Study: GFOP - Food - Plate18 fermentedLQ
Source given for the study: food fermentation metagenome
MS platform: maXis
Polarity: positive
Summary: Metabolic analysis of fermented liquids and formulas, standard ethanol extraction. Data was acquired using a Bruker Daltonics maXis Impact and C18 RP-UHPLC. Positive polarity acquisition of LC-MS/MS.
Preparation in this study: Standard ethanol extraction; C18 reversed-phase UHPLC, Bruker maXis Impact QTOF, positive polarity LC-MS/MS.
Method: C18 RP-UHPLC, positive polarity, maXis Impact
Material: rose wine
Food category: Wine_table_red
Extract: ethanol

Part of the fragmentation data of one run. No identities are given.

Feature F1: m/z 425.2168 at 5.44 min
131.0005 = 100
149.0133 = 72
413.9839 = 36
425.2177 = 53

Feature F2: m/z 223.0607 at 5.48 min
151.0244 = 19
191.0027 = 47
192.9966 = 18
207.0316 = 55
209.0093 = 100
210.0108 = 47
211.0100 = 21

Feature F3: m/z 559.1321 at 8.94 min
223.0623 = 6
224.0618 = 5
225.0517 = 6
285.0120 = 6
286.0076 = 4
287.0091 = 6
299.0617 = 8
301.0566 = 6
357.0619 = 7
358.0721 = 8
559.1318 = 100

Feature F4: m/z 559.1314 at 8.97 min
223.0621 = 13
224.0662 = 6
225.0549 = 9
226.0634 = 5
227.0397 = 11
285.0066 = 7
286.0143 = 11
299.0590 = 12
301.0566 = 13
357.0673 = 10
559.1335 = 100

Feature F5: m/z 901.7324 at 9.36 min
184.0755 = 10
263.2365 = 4
265.2509 = 5
598.5023 = 4
599.5051 = 13
600.4999 = 5
601.5219 = 4
602.5277 = 4
619.4684 = 4
621.4813 = 7
622.4880 = 4
623.5083 = 4
901.7259 = 100

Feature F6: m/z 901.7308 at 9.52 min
184.0721 = 6
597.4979 = 3
599.5060 = 10
600.5032 = 8
601.5051 = 4
602.5214 = 3
620.4856 = 4
621.4923 = 5
622.4859 = 3
623.5026 = 5
901.7241 = 100

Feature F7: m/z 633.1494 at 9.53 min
167.0535 = 4
223.0637 = 12
224.0641 = 6
225.0519 = 8
267.0006 = 5
281.0549 = 3
285.0107 = 7
286.0190 = 6
287.0049 = 9
299.0640 = 8
300.0587 = 7
301.0623 = 12
343.0235 = 4
355.0688 = 8
356.0720 = 9
357.0677 = 25
358.0633 = 4
359.0594 = 3
360.0329 = 3
361.0291 = 8
363.0276 = 3
371.1018 = 3
372.1034 = 4
373.1026 = 5
374.0901 = 4
431.0840 = 4
633.1504 = 100

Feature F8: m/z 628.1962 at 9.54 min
73.0481 = 5
149.0453 = 8
167.0555 = 7
223.0643 = 44
224.0642 = 7
225.0446 = 25
266.9977 = 8
281.0519 = 12
285.0117 = 30
286.0061 = 8
287.0062 = 7
297.0829 = 9
299.0608 = 45
300.0621 = 18
301.0624 = 10
341.0161 = 5
355.0700 = 100
356.0709 = 40
357.0676 = 20
359.0298 = 23
360.0293 = 5
361.0263 = 9
371.1009 = 12
372.1025 = 10
373.0788 = 8
429.0870 = 10
430.0846 = 5
625.0387 = 8

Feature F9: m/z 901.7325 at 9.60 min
184.0741 = 8
263.2331 = 2
597.4841 = 2
598.4912 = 4
599.5018 = 5
600.5235 = 2
601.5163 = 4
602.5240 = 2
619.4651 = 4
620.4797 = 2
621.4861 = 4
622.5076 = 2
901.7294 = 100

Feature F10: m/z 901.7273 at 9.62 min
184.0747 = 6
261.2255 = 3
597.4807 = 4
598.4890 = 5
599.5046 = 10
600.5052 = 5
601.5180 = 7
602.5283 = 4
603.5290 = 5
619.4664 = 5
620.4820 = 2
621.4854 = 4
622.4974 = 4
623.5024 = 5
901.7264 = 100

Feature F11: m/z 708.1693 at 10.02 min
223.0619 = 3
285.0069 = 4
297.0818 = 3
299.0611 = 5
300.0655 = 3
301.0608 = 5
355.0727 = 4
356.0698 = 4
357.0719 = 10
358.0677 = 6
359.0298 = 5
360.0353 = 2
361.0294 = 3
362.0257 = 3
371.1017 = 3
373.0954 = 3
375.0976 = 2
708.1703 = 100

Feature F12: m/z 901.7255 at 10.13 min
184.0755 = 5
597.4839 = 7
598.4948 = 4
599.4996 = 5
600.5067 = 7
601.5178 = 6
602.5225 = 6
603.5300 = 5
605.5419 = 2
617.5212 = 4
619.4705 = 6
621.4835 = 6
623.4966 = 5
624.4965 = 2
901.7275 = 100

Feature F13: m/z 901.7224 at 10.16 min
81.0714 = 2
163.1524 = 2
597.4955 = 3
598.4967 = 3
599.5034 = 8
600.5189 = 5
601.5188 = 5
602.5231 = 8
603.5311 = 6
617.5057 = 4
619.4705 = 3
619.5408 = 2
620.4665 = 2
621.4811 = 6
622.4927 = 2
623.5020 = 6
624.5004 = 3
901.7255 = 100

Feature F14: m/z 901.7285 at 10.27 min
184.0751 = 4
597.4809 = 3
598.4916 = 4
599.5059 = 4
600.5095 = 7
601.5204 = 5
602.5247 = 6
603.5354 = 5
615.4923 = 5
617.5204 = 5
618.5240 = 4
619.4706 = 4
620.4648 = 3
621.4825 = 5
622.4892 = 5
623.4971 = 5
624.4967 = 3
901.7253 = 100

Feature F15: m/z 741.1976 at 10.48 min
147.0644 = 11
149.0440 = 35
150.0477 = 7
167.0567 = 32
207.0291 = 6
221.0837 = 7
222.0853 = 5
225.0438 = 23
226.0404 = 5
239.0966 = 25
281.0514 = 21
282.0509 = 5
299.0622 = 100
300.0619 = 20
301.0634 = 12
341.0153 = 11
342.0175 = 5
344.9768 = 19
355.0726 = 26
356.0742 = 5
359.0293 = 50
360.0291 = 13
361.0270 = 12
415.0378 = 24
416.0373 = 6
429.0914 = 10
430.0919 = 5
503.1175 = 6

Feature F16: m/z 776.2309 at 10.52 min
149.0435 = 10
167.0576 = 9
184.0723 = 15
223.0655 = 42
224.0607 = 5
225.0454 = 17
281.0499 = 11
282.0544 = 5
285.0094 = 28
286.0085 = 7
297.0803 = 6
299.0611 = 62
300.0642 = 7
301.0598 = 10
341.0119 = 9
355.0683 = 100
356.0700 = 32
357.0700 = 17
359.0297 = 31
360.0295 = 9
361.0258 = 8
371.1038 = 35
372.0998 = 8
373.0945 = 10
415.0348 = 5
429.0895 = 30
430.0890 = 7
445.1215 = 9

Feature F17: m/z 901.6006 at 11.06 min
99.0840 = 4
200.1120 = 4
475.2907 = 6
533.3220 = 5
621.4753 = 3
649.4089 = 5
650.4208 = 3
765.4923 = 4
899.1345 = 3
899.6240 = 6
901.5961 = 100

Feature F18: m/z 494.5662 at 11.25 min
336.8011 = 15
494.5671 = 100

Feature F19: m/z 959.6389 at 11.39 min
87.0473 = 4
200.1223 = 4
475.2834 = 4
533.3381 = 2
591.3746 = 3
649.4161 = 4
707.4647 = 4
765.4922 = 3
823.5320 = 3
881.5721 = 2
901.7242 = 18
902.7232 = 12
903.7326 = 3
957.1595 = 3
957.6547 = 5
959.6373 = 100

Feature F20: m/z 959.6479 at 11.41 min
307.2585 = 3
475.2916 = 3
534.3341 = 3
650.4261 = 3
708.4749 = 4
901.7260 = 19
902.7271 = 9
903.7306 = 5
939.6167 = 4
957.6555 = 4
959.6398 = 100

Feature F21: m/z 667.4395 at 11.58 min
311.2949 = 8
651.4290 = 13
667.4379 = 100

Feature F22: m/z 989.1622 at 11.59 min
87.0450 = 3
591.3653 = 3
649.4101 = 4
707.4554 = 3
765.4953 = 4
823.5364 = 4
901.7286 = 5
986.6901 = 4
989.1603 = 100

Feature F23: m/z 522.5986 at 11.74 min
270.3148 = 3
522.5980 = 100

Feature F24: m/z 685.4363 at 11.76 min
685.4351 = 100

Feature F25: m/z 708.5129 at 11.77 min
439.2059 = 12
440.2080 = 4
495.2661 = 59
496.2716 = 21
497.2692 = 4
551.3297 = 88
552.3304 = 34
553.3400 = 7
607.3931 = 100
608.3942 = 38
609.3995 = 9
663.4547 = 80
664.4565 = 42
665.4639 = 11
708.5106 = 5

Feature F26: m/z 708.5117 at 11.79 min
383.1448 = 3
439.2036 = 15
440.2098 = 4
495.2640 = 89
496.2697 = 29
497.2774 = 6
551.2507 = 4
551.3288 = 100
552.3354 = 35
553.3340 = 11
607.3909 = 90
608.3967 = 47
609.3976 = 9
663.4554 = 79
664.4589 = 28
665.4578 = 7
705.4633 = 5
706.1353 = 3
708.5085 = 4

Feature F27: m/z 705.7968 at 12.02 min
481.3051 = 4
495.2608 = 4
510.3179 = 4
533.3268 = 4
649.4146 = 4
663.4559 = 4
690.1298 = 3
690.4573 = 6
690.7941 = 6
705.8002 = 100

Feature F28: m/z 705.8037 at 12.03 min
423.7638 = 4
475.2982 = 5
495.2613 = 5
533.3260 = 5
607.3923 = 6
663.4473 = 5
686.1375 = 3
690.1286 = 8
690.4697 = 15
705.7993 = 100

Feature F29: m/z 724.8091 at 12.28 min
87.0450 = 8
577.5206 = 10
649.4117 = 6
685.4374 = 62
686.4391 = 31
707.4483 = 6
709.8029 = 7
710.1437 = 8
721.4636 = 8
724.8153 = 100

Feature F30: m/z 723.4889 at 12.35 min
148.9941 = 21
685.4359 = 100
686.4431 = 34
707.4572 = 16
709.8124 = 13
710.1555 = 18
721.4861 = 13

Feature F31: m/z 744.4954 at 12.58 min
728.8158 = 7
729.1644 = 5
729.4937 = 7
744.4924 = 100

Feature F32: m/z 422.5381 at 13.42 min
112.9893 = 19
131.0023 = 74
149.0135 = 100
167.0237 = 40
313.2067 = 26

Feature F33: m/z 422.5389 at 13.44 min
131.0022 = 100
149.0105 = 88
167.0229 = 71
246.9227 = 25
331.9510 = 21
